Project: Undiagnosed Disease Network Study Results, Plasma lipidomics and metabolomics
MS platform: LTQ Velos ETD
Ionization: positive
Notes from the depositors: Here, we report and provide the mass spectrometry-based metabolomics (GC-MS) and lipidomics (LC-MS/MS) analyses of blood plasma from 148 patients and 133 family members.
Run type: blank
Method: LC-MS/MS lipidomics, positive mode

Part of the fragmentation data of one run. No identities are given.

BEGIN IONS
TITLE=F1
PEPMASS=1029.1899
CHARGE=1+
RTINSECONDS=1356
149.0452 79
221.0853 48
595.9376 21
596.9375 24
597.9360 25
657.9050 19
729.9267 31
730.9232 43
731.9222 100
745.9785 21
END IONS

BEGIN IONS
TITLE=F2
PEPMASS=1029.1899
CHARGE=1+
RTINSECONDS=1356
834.1234 1
906.2357 1
907.1788 4
908.1243 17
922.2631 1
994.6540 2
996.1329 100
996.8411 2
1011.1222 3
1012.2044 21
END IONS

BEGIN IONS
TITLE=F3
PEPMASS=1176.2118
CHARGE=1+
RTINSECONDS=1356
966.1368 8
1039.1582 6
1040.1807 33
1054.2720 12
1127.3898 10
1128.1864 46
1142.1493 100
1143.2120 6
1144.1885 13
1160.1074 36
END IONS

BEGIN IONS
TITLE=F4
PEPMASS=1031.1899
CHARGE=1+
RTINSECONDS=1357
149.0454 100
221.0865 30
222.0876 24
223.0811 26
536.9656 26
597.9274 26
730.9235 43
731.9205 74
732.9240 85
733.9192 82
END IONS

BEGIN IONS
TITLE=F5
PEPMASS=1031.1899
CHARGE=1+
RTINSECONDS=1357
836.1829 1
908.1876 2
909.1890 4
910.1996 14
924.2625 1
997.1398 10
998.2100 100
1013.0797 2
1014.1833 23
END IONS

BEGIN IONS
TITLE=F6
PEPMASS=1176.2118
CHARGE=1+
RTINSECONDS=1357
951.1274 4
965.1245 9
1039.1548 38
1053.3342 14
1127.2081 46
1141.1812 100
1142.6327 4
1143.2870 8
1158.6147 9
1159.3101 23
END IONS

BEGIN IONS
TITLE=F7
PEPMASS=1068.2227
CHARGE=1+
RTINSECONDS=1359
311.3169 35
737.7254 36
939.7437 35
984.2400 98
1007.9824 50
1009.1284 94
1010.1235 40
1050.8894 71
1051.8929 40
1053.2991 100
END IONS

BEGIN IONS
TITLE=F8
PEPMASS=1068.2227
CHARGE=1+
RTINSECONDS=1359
691.3542 26
696.5042 33
980.8344 44
1006.1318 36
1008.0538 74
1008.8962 26
1009.8654 47
1032.8528 30
1050.0911 66
1050.8860 100
END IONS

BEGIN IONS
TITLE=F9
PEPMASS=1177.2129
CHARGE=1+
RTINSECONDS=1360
968.1621 13
1041.2434 16
1042.0836 41
1056.1771 15
1129.0455 14
1130.1781 90
1144.1826 100
1146.0275 27
1162.0400 66
1162.8444 9
END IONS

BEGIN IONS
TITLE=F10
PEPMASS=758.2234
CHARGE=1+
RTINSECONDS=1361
149.0455 66
221.0854 51
225.0439 32
281.0521 100
299.0629 83
341.0193 70
355.0715 50
359.0298 62
415.0383 65
429.0903 21
END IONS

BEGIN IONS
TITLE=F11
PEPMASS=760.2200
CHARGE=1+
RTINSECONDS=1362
149.0453 98
221.0852 62
225.0437 40
281.0519 100
283.0491 48
299.0627 83
341.0189 57
343.0167 44
359.0295 51
417.0363 51
END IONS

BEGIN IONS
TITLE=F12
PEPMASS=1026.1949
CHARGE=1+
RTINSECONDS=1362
149.0453 74
221.0850 49
281.0514 21
299.0623 19
400.9860 31
460.9535 40
534.9717 41
594.9393 58
654.9058 41
728.9243 100
END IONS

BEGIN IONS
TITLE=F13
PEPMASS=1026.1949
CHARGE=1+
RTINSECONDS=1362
831.1151 2
905.1488 21
919.2221 2
993.1932 100
993.8945 2
1009.1312 23
END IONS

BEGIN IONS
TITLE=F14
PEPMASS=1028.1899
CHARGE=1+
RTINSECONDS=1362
905.2858 1
906.2001 3
907.1305 22
921.3223 1
993.8146 2
995.1223 100
995.9735 1
1011.0746 21
END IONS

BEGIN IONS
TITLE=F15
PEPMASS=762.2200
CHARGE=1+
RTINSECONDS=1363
149.0453 100
221.0849 51
281.0519 73
282.0523 45
283.0490 80
299.0625 57
301.0598 69
343.0166 67
361.0272 62
417.0354 58
END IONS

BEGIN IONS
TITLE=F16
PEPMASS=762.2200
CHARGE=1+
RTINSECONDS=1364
281.0732 58
282.0958 50
283.0601 84
431.1346 62
432.1421 31
433.1247 32
504.2167 31
505.1790 100
506.1836 62
507.1655 96
END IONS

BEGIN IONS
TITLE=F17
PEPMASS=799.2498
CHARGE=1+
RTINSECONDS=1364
409.3184 67
511.4919 40
539.3067 39
555.3655 41
683.6394 58
725.7629 38
739.3311 82
741.7612 41
780.7716 100
781.5315 60
END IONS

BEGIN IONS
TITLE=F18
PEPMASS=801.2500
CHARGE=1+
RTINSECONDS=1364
184.1938 44
313.0423 48
528.4169 39
543.3826 56
548.4625 50
727.6158 38
766.7967 63
774.7064 48
782.8318 100
783.6828 40
END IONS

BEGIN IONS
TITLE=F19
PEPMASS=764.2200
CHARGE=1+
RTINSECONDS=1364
283.0506 25
284.0360 14
285.0323 11
432.1008 11
433.0995 15
505.1553 13
506.1323 20
507.1301 27
508.1262 21
764.2198 100
END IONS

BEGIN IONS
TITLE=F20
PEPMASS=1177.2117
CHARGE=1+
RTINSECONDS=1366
953.1392 6
1040.0317 8
1041.1636 48
1055.2129 14
1071.3257 7
1128.6910 21
1129.3636 39
1143.1188 100
1145.1041 12
1161.3070 8
END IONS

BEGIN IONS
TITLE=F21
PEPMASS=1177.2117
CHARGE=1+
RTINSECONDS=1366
966.1336 16
1039.2417 9
1040.2300 51
1054.1851 12
1070.2183 13
1128.1742 60
1141.2156 14
1142.1643 100
1144.2286 13
1160.0850 12
END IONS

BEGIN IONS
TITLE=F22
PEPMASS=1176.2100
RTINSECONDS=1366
951.2276 8
965.1380 10
1039.1929 42
1053.1917 12
1069.2688 8
1127.3373 45
1141.2186 100
1142.0497 6
1143.3550 11
1159.1943 13
END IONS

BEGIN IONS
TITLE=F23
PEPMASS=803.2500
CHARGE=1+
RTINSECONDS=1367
330.2418 28
413.4035 82
631.5643 34
713.4497 43
715.2588 66
743.0699 95
745.5967 31
753.4335 29
784.7847 88
785.7734 100
END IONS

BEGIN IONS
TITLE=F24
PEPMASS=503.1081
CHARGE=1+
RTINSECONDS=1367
147.0661 22
149.0454 100
221.0851 24
281.0518 83
299.0627 69
326.9669 26
341.0192 22
344.9777 40
359.0292 17
415.0378 50
END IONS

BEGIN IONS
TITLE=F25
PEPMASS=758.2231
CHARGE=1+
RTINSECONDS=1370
149.0454 64
221.0852 52
225.0438 31
281.0520 100
299.0628 85
341.0190 74
355.0713 52
359.0297 61
415.0381 65
429.0904 19
END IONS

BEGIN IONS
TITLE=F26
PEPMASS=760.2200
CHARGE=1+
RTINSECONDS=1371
149.0452 100
221.0851 61
281.0517 93
282.0519 38
283.0487 48
299.0626 74
301.0598 39
341.0186 56
359.0294 46
417.0361 51
END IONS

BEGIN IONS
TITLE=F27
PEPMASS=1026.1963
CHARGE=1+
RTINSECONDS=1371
817.0781 2
831.1898 6
905.1284 32
937.8546 1
992.5762 21
993.2382 88
994.0876 1
1007.9524 7
1009.1489 100
1009.7731 4
END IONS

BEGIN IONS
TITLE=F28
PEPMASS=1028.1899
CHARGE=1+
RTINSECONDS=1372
833.2032 3
905.2595 2
906.0969 4
907.1065 22
993.0621 2
993.9171 3
995.1274 100
996.0980 2
1010.3271 17
1011.2137 88
END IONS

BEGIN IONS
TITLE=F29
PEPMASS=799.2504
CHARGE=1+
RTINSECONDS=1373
311.2699 24
521.3044 26
525.5202 32
537.5055 25
547.4251 27
740.5587 24
741.5648 30
763.4828 59
780.9540 90
781.7063 100
END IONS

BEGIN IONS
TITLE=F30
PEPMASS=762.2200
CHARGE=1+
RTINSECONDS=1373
281.1042 54
282.0135 50
283.0414 96
431.1311 49
432.1334 34
433.0599 31
504.1484 35
505.1168 100
506.1246 62
507.0880 93
END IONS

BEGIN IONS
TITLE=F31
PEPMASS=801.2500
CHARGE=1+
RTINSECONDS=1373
426.4718 26
565.5574 31
571.3776 26
663.7279 32
671.4686 27
727.6971 30
741.7319 44
765.7437 27
783.2191 100
783.9327 94
END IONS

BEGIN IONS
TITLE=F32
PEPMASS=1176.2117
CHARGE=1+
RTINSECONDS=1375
965.9772 7
1040.2332 32
1054.1783 10
1070.0802 18
1119.6772 9
1128.2211 35
1142.1644 31
1144.1179 10
1159.9523 100
1160.8682 10
END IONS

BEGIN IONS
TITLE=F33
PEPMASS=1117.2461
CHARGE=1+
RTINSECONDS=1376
981.1439 24
994.6080 37
995.2734 100
1010.5954 21
1011.2659 83
1069.2648 42
1083.3765 20
1085.1562 25
1100.7916 22
1101.4880 28
END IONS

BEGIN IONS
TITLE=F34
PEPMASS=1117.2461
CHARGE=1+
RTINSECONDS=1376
906.2663 18
980.3141 17
993.3781 29
994.2378 100
1009.4185 19
1010.3124 77
1068.1687 44
1082.4207 25
1084.2544 26
1100.1604 48
END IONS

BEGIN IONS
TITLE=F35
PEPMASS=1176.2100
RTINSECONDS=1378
1039.1207 19
1055.6450 12
1068.8755 15
1088.0950 12
1127.2306 61
1140.9797 29
1143.1881 17
1158.0198 25
1159.1193 100
1159.8088 12
END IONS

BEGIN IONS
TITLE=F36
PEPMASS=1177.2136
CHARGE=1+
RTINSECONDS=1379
1070.9799 29
1094.4115 46
1097.7251 30
1130.1584 43
1133.9324 30
1144.4529 31
1146.1842 39
1149.8833 34
1161.5520 100
1162.3470 52
END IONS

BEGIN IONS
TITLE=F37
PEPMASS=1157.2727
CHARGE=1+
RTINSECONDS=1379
915.4349 18
976.2634 16
1030.5518 16
1073.3077 16
1073.9348 18
1095.1594 18
1097.8326 25
1122.6411 25
1140.1107 100
1140.9310 39
END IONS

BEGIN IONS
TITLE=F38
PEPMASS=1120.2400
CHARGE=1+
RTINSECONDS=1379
908.8917 20
983.1791 19
996.3422 17
997.1840 100
1012.2350 19
1013.3018 62
1071.3834 31
1085.2246 16
1102.0483 14
1103.1716 71
END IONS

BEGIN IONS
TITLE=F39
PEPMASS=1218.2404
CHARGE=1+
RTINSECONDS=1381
662.5868 46
881.2394 34
1010.7140 39
1013.9100 96
1084.0129 47
1134.0270 87
1159.8036 76
1175.3060 35
1201.1368 100
1202.3867 43
END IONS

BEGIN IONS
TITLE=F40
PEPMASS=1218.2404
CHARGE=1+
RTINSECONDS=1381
387.4369 40
565.3089 30
770.1643 27
832.3240 34
861.8774 32
1133.2885 41
1157.9828 100
1160.3311 38
1182.6278 62
1200.8004 57
END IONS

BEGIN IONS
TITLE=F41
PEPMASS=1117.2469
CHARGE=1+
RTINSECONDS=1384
907.1768 6
981.0952 16
994.5775 6
995.1868 13
1011.2981 5
1069.0527 45
1083.1396 100
1085.1881 10
1099.9120 6
1101.2052 23
END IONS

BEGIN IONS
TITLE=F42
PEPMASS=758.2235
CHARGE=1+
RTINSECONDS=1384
149.0454 76
221.0852 53
225.0438 36
281.0520 100
299.0627 84
341.0190 73
344.9776 23
355.0713 47
359.0296 66
415.0381 57
END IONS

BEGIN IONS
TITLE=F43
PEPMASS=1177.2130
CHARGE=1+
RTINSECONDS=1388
991.5571 48
1019.0886 52
1089.1276 95
1094.9554 44
1103.0658 47
1115.7854 43
1117.0254 69
1117.8403 64
1132.9456 100
1142.4132 56
END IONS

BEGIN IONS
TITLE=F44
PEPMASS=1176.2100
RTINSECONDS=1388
632.6260 29
1039.1389 32
1087.9821 73
1091.5222 36
1116.5088 49
1118.0018 30
1132.3168 42
1141.2278 28
1158.0417 100
1159.1774 47
END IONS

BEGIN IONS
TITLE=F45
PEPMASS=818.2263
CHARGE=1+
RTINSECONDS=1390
149.0454 30
221.0853 42
225.0438 16
281.0520 43
285.0105 23
299.0627 36
341.0193 25
355.0713 100
359.0296 21
415.0380 24
END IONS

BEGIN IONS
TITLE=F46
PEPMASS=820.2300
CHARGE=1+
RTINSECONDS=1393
149.0454 57
221.0852 61
225.0437 29
281.0519 60
285.0104 32
299.0626 50
341.0190 28
355.0713 100
356.0719 53
357.0691 70
END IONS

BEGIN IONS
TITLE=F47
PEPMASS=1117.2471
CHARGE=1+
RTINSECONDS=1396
907.1253 10
921.3112 8
994.5379 13
995.2392 48
1011.0837 100
1069.2618 9
1083.1660 21
1085.4176 6
1100.0016 11
1101.1160 24
END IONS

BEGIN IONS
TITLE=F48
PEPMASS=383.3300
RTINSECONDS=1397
157.0793 2
247.2357 2
253.0102 4
295.2007 3
323.1407 5
327.0711 9
347.1767 2
365.2320 18
366.0555 2
383.3289 100
END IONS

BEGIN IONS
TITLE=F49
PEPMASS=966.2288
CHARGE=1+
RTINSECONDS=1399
149.0453 83
221.0851 65
225.0438 26
239.0956 24
281.0520 20
400.9856 19
460.9529 35
534.9722 49
594.9390 61
668.9580 100
END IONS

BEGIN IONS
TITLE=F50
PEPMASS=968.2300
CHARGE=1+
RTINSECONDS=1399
149.0452 100
221.0852 77
225.0440 31
239.0956 29
534.9715 25
536.9697 37
596.9373 52
668.9578 27
669.9575 37
670.9558 99
END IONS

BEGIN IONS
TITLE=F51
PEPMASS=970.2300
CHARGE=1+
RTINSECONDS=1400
775.1947 2
847.3295 1
848.3926 2
849.2731 8
910.7007 2
935.0155 2
936.5057 17
937.3046 100
952.0076 6
953.2455 75
END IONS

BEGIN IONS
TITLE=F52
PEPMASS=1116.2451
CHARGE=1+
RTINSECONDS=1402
892.1511 21
979.3754 20
980.2373 86
994.1045 26
1010.1290 20
1067.3984 21
1068.3062 100
1082.1083 25
1084.2714 39
1100.2673 23
END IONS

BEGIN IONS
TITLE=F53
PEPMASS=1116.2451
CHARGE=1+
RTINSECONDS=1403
891.1802 21
905.1865 23
979.1721 100
993.2816 18
1009.1024 28
1066.3409 13
1067.2531 94
1081.3837 23
1083.3806 30
1099.2101 26
END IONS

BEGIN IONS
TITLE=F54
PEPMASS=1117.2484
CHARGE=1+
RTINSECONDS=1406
908.1790 24
981.1888 24
982.2273 84
996.1497 33
1011.3250 24
1012.3073 71
1070.3298 100
1084.3090 92
1086.1174 52
1102.0625 33
END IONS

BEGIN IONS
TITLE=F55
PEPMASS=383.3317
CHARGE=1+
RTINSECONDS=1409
157.1267 2
183.1593 2
247.2056 2
253.1143 3
295.1520 3
311.3225 2
323.1535 5
327.0782 9
365.2499 20
383.3298 100
END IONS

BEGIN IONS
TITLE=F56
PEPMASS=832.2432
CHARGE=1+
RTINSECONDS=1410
149.0454 30
221.0852 44
225.0438 16
281.0520 41
285.0105 22
299.0627 35
341.0191 23
355.0713 100
359.0296 21
415.0381 24
END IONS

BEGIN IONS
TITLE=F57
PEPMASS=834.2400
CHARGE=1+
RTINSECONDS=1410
149.0453 55
221.0851 66
225.0437 28
239.0956 24
281.0519 52
285.0104 26
299.0625 42
355.0711 100
356.0717 51
357.0689 68
END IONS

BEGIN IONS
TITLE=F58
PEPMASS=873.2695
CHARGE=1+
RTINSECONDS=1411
321.2148 23
606.4696 23
743.8647 50
775.9598 37
797.9723 38
813.6164 33
837.8210 40
854.9080 38
855.7173 100
856.6769 44
END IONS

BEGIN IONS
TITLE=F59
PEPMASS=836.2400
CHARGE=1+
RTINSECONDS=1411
149.0454 56
221.0853 57
223.0817 32
281.0523 37
283.0494 40
299.0629 33
355.0714 60
356.0721 47
357.0694 100
358.0691 40
END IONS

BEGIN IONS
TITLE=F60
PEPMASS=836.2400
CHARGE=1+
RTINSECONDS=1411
281.1108 13
283.0693 16
355.0853 46
356.1041 51
357.1002 100
358.1130 37
359.1082 30
431.0862 12
505.1644 16
506.1748 12
END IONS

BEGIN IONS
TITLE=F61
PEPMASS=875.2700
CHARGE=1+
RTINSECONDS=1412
427.4437 31
500.9791 32
577.6980 100
633.3817 19
744.7980 21
755.4193 24
782.0461 20
790.7000 49
814.6387 24
816.9791 37
END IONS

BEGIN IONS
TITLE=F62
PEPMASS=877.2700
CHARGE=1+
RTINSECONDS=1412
311.3208 51
397.4790 45
421.2921 49
503.1570 48
577.5284 100
603.7437 64
605.8166 44
653.3641 49
830.8378 56
859.3708 85
END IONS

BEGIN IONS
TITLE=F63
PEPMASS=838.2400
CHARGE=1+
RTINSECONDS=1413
283.0379 7
355.0965 9
356.1151 13
357.0916 35
358.0761 26
359.0729 26
360.0562 7
507.0904 8
821.2018 5
838.2504 100
END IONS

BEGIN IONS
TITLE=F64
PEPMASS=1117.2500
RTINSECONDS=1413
806.7645 26
994.2339 38
1009.1705 27
1010.3347 100
1029.0609 25
1032.6267 43
1081.6377 31
1082.2900 67
1099.0406 47
1099.9636 57
END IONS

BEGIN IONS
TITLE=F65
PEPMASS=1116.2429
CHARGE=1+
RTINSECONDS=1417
1009.1687 25
1028.1228 80
1030.9193 25
1053.3510 25
1055.6168 30
1056.6840 25
1067.3098 26
1081.1667 28
1097.9397 91
1098.9086 100
END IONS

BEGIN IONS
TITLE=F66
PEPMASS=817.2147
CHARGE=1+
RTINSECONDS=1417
561.6502 15
596.0580 29
729.9153 35
733.2250 21
757.6697 49
758.6671 50
783.0840 14
799.8460 55
800.7411 60
801.7350 100
END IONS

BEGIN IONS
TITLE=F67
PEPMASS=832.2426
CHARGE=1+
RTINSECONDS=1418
149.0454 30
221.0852 44
239.0957 17
281.0519 41
285.0105 20
299.0627 34
341.0189 22
355.0712 100
359.0297 19
415.0378 22
END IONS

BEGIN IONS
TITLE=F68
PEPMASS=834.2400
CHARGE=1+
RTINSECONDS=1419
149.0453 69
221.0853 73
225.0437 30
239.0958 29
281.0520 63
285.0102 29
299.0627 54
355.0710 100
356.0720 55
357.0694 79
END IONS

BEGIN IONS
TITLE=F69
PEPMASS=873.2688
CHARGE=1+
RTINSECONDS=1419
575.6265 25
589.4083 22
733.6591 19
743.4884 25
788.1575 23
809.8375 20
812.8714 22
841.5408 22
855.7798 100
856.7758 35
END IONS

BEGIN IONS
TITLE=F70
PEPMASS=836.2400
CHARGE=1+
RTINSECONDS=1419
149.0451 45
221.0851 45
281.0519 30
283.0493 28
299.0628 28
355.0703 58
356.0715 43
357.0684 100
358.0685 32
417.0365 28
END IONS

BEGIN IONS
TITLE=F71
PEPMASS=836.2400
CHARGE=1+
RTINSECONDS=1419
281.0988 12
283.1464 14
355.0321 48
356.0712 50
357.0898 100
358.0975 42
359.0774 30
431.2593 11
505.2004 16
819.3513 12
END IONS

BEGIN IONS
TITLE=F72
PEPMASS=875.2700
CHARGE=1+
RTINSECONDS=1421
577.6301 34
601.7075 33
656.9791 26
790.3211 34
817.0699 29
831.6806 26
845.7379 33
856.8773 100
857.5729 79
858.3229 27
END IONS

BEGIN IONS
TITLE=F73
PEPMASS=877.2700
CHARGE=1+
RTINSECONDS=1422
577.5939 82
603.5946 63
789.7691 27
817.3741 47
818.8481 25
841.7529 35
849.6511 21
858.7186 38
859.7077 100
860.7949 35
END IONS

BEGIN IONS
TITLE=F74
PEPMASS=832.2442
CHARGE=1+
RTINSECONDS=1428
149.0454 29
221.0852 47
225.0438 16
281.0519 45
285.0103 20
299.0628 36
341.0190 22
355.0712 100
359.0295 21
415.0380 25
END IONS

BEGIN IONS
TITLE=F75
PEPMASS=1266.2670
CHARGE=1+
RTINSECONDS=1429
1040.3333 28
1178.7590 46
1195.2292 35
1206.6025 21
1207.6429 45
1216.1564 95
1231.6340 44
1232.3495 32
1249.0735 100
1249.9119 29
END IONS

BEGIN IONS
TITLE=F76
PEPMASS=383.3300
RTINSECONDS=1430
157.0935 11
239.1962 9
247.2288 10
253.1595 17
295.1826 11
311.2774 8
323.2639 25
327.1016 41
347.3170 9
365.2468 100
END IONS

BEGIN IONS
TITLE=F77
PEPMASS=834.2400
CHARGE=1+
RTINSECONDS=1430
149.0455 61
221.0853 68
225.0438 33
281.0520 59
285.0105 34
299.0628 51
341.0185 28
355.0712 100
356.0721 48
357.0691 70
END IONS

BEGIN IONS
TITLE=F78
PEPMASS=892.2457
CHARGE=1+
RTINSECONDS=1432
149.0454 46
221.0852 62
225.0438 39
281.0519 49
285.0104 29
299.0627 42
341.0191 82
355.0713 100
359.0296 72
429.0902 32
END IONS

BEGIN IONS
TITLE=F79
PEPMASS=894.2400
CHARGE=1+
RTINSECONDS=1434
149.0453 94
221.0851 97
225.0436 61
281.0518 65
299.0623 64
341.0192 92
355.0711 100
356.0715 54
357.0681 59
359.0295 80
END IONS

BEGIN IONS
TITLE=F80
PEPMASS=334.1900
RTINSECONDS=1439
101.1122 26
113.0471 22
149.1513 17
169.1603 21
171.0155 19
215.1903 51
274.2044 34
299.0784 16
316.2654 89
317.1575 100
END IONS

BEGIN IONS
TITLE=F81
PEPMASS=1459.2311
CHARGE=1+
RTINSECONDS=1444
1175.2502 38
1233.6262 50
1235.2505 65
1248.5139 26
1270.4508 29
1323.1333 57
1337.2740 100
1372.1321 35
1411.1049 47
1442.2070 52
END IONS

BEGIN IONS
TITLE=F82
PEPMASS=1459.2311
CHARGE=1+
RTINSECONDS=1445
1248.0948 29
1262.2493 10
1322.0220 29
1335.3501 26
1336.1533 100
1352.0103 41
1409.9695 36
1423.0990 9
1424.0989 38
1426.0577 15
END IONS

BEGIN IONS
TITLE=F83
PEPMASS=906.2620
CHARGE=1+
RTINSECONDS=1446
149.0454 44
221.0852 67
225.0437 38
281.0519 46
285.0104 28
299.0628 38
341.0190 74
355.0713 100
359.0295 65
429.0901 36
END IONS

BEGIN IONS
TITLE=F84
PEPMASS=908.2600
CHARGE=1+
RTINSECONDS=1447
149.0453 79
221.0851 94
225.0436 58
281.0517 62
299.0623 50
341.0190 78
355.0713 100
356.0717 51
357.0688 54
359.0295 66
END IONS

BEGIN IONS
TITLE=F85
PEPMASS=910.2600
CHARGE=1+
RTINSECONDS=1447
149.0454 90
221.0853 91
225.0437 55
341.0182 60
343.0172 68
355.0713 67
356.0722 53
357.0690 100
359.0316 47
361.0275 68
END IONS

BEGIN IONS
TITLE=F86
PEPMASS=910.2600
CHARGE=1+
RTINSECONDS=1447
343.0191 19
355.0487 34
356.0662 29
357.0693 47
358.0460 20
429.0839 43
430.0659 52
431.0892 100
432.0568 53
433.0618 33
END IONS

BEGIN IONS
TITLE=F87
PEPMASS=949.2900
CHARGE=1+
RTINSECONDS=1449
447.2969 74
509.3452 61
641.8470 100
681.7893 49
804.0212 66
817.7954 66
819.1345 72
864.6651 52
890.9126 55
913.2127 70
END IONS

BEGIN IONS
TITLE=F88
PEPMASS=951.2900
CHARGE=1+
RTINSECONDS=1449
541.7282 42
704.5716 45
866.4482 46
887.8739 47
891.6066 100
915.0909 67
921.0605 86
933.1165 48
933.8901 47
936.8974 77
END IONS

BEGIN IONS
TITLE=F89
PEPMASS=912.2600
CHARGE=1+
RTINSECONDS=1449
356.1244 26
357.1321 58
358.1271 39
359.0891 33
429.1313 24
430.1755 39
431.1547 100
432.1528 86
433.1434 85
434.1111 34
END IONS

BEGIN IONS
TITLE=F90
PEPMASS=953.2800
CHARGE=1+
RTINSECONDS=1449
149.0453 68
221.0849 62
225.0437 72
281.0519 100
285.0107 47
299.0626 78
341.0191 98
342.0197 47
355.0714 79
359.0298 89
END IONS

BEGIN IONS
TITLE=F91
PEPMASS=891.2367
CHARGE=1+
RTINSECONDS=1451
591.5190 24
802.9349 24
806.1363 23
809.3904 22
831.1192 83
833.5807 24
855.3098 43
872.8511 56
873.7151 100
874.6946 28
END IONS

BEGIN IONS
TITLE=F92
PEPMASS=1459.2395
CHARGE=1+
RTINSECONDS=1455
1233.1965 20
1235.1388 55
1263.2179 19
1323.1500 43
1337.2786 27
1392.2836 21
1411.3397 100
1425.2465 25
1427.2618 22
1442.3491 45
END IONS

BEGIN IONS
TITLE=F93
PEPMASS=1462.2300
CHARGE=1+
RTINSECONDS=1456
1192.0792 19
1289.2262 27
1324.1970 24
1325.2551 21
1338.9213 32
1404.1226 25
1413.1963 100
1427.2020 31
1429.0909 42
1445.5283 31
END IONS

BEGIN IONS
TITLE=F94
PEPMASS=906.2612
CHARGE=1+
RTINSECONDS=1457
149.0453 47
221.0851 64
225.0437 39
281.0519 45
285.0105 25
299.0626 38
341.0191 72
355.0712 100
359.0295 63
429.0899 33
END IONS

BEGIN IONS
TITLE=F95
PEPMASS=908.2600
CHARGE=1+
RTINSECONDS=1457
149.0452 70
221.0850 90
225.0436 58
281.0520 58
299.0626 46
341.0181 74
355.0710 100
356.0716 40
357.0678 49
359.0293 75
END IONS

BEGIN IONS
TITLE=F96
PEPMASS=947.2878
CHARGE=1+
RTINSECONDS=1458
646.7402 18
886.7758 17
887.8304 40
889.2927 24
911.8383 40
912.7293 18
918.0147 18
928.9462 100
929.9380 61
930.8594 30
END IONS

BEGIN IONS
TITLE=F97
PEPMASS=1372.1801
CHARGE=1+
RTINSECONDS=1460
1163.1188 4
1176.1379 1
1177.0947 2
1250.2302 7
1251.1583 20
1265.3037 2
1338.4773 38
1339.1639 100
1353.8447 2
1354.9966 15
END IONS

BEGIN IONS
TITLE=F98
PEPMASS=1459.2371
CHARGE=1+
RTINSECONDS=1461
1234.1091 21
1248.0837 34
1321.2886 23
1322.1957 60
1335.4967 35
1336.1527 100
1352.0852 27
1410.1429 51
1423.5225 17
1424.2170 29
END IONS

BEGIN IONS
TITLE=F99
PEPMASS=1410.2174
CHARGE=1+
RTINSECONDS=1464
807.5172 16
1011.7979 23
1165.5293 15
1323.2588 100
1326.0742 21
1351.0791 21
1353.7490 23
1375.8997 15
1392.3495 26
1393.2751 24
END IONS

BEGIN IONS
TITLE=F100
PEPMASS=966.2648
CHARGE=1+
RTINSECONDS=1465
149.0455 75
221.0854 85
225.0439 57
281.0521 100
285.0107 36
299.0628 83
341.0194 92
355.0714 95
359.0298 84
415.0381 50
END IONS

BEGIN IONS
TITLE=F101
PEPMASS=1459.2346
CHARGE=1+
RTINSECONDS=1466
1162.3406 25
1236.1735 79
1249.1642 22
1250.2059 35
1324.2578 100
1338.2513 57
1411.9430 83
1412.5751 31
1426.3650 79
1427.8197 35
END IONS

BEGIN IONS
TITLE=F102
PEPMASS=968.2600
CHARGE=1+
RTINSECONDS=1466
149.0454 100
221.0853 93
225.0440 63
239.0959 35
281.0520 96
299.0629 78
341.0193 79
355.0717 76
359.0298 71
360.0299 36
END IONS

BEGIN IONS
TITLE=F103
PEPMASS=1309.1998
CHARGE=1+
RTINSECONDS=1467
149.0453 88
221.0849 56
225.0439 36
460.9525 40
534.9717 39
536.9713 26
850.8577 34
922.8789 25
923.8782 39
924.8777 100
END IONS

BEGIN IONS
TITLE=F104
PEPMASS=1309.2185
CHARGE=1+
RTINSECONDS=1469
1026.1547 1
1100.1581 6
1114.1523 5
1187.0286 5
1188.1324 27
1202.1467 1
1274.9287 6
1276.1089 100
1291.5364 6
1292.2412 14
END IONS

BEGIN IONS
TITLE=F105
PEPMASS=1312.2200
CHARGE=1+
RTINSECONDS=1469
1103.2919 4
1117.2190 6
1189.2142 4
1190.2512 8
1191.2054 31
1277.6965 3
1278.6019 25
1279.2966 100
1294.6390 6
1295.3022 21
END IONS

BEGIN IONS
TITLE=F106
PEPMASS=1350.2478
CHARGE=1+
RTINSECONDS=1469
891.2343 29
1174.9462 29
1189.4873 43
1236.4148 49
1291.0729 84
1291.9907 69
1295.2357 44
1300.0526 41
1332.9117 72
1350.2463 100
END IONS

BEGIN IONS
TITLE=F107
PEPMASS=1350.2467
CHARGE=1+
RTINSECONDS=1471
854.7275 11
872.8555 10
1080.5836 7
1264.9270 13
1266.0039 10
1290.3976 7
1294.0905 8
1300.4388 9
1332.5237 18
1350.2585 100
END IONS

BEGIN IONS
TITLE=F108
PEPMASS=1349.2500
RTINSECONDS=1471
637.5799 7
682.9146 7
1113.9609 8
1263.9423 15
1264.6985 8
1291.2346 9
1300.9034 7
1330.9879 25
1332.0752 12
1349.2507 100
END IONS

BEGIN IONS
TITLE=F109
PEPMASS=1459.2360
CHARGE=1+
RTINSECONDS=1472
1235.0892 40
1249.0228 66
1263.3485 23
1323.1023 87
1336.3665 32
1337.1332 33
1399.8962 23
1411.2047 72
1425.3058 100
1449.1702 28
END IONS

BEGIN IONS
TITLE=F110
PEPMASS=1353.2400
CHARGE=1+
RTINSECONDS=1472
571.4442 46
651.4139 35
937.5883 57
1293.5410 76
1295.5306 49
1318.1036 40
1318.7078 46
1322.3025 31
1334.8640 100
1335.8320 73
END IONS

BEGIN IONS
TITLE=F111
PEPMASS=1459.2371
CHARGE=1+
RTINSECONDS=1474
1234.0979 12
1248.1553 27
1322.0635 35
1335.2848 29
1336.1252 100
1351.1434 10
1352.1719 39
1410.2174 35
1424.1337 36
1426.1095 13
END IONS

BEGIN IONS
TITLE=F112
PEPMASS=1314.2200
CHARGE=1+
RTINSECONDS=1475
1103.2911 4
1105.3188 7
1191.3097 8
1192.3839 14
1193.2341 44
1207.2526 5
1281.1382 100
1281.8311 6
1296.6808 13
1297.3408 40
END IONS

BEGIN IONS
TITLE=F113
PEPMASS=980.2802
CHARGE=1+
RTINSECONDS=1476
149.0453 80
221.0852 87
225.0437 57
281.0519 100
285.0105 35
299.0626 84
341.0190 90
355.0712 97
359.0294 78
415.0381 48
END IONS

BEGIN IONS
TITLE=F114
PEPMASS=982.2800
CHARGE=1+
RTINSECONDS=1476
149.0453 99
221.0851 100
225.0436 67
239.0954 41
281.0517 98
299.0623 76
341.0188 70
355.0710 77
359.0294 64
415.0372 38
END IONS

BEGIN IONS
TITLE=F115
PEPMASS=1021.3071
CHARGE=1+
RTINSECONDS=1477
389.2691 56
548.4149 84
581.4579 51
595.2570 57
611.9306 100
659.4427 58
751.4138 96
905.8190 50
918.6290 89
984.9788 78
END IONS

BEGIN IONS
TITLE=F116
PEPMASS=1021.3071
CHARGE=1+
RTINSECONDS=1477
455.1895 22
465.3788 32
719.8815 46
844.7105 22
886.0536 24
975.9208 54
985.2151 36
991.8763 48
1003.1448 100
1003.8503 40
END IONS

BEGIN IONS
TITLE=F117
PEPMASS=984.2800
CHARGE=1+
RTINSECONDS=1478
281.0559 60
283.0596 49
357.0882 44
429.1362 60
430.1420 48
431.1974 100
432.1483 44
505.1336 88
506.1412 53
507.1711 42
END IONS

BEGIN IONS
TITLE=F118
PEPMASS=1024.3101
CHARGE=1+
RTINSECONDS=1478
377.4056 34
760.6325 43
862.8621 32
907.7996 51
912.1331 68
964.2547 100
985.8829 52
993.7275 38
996.8871 59
1006.0593 53
END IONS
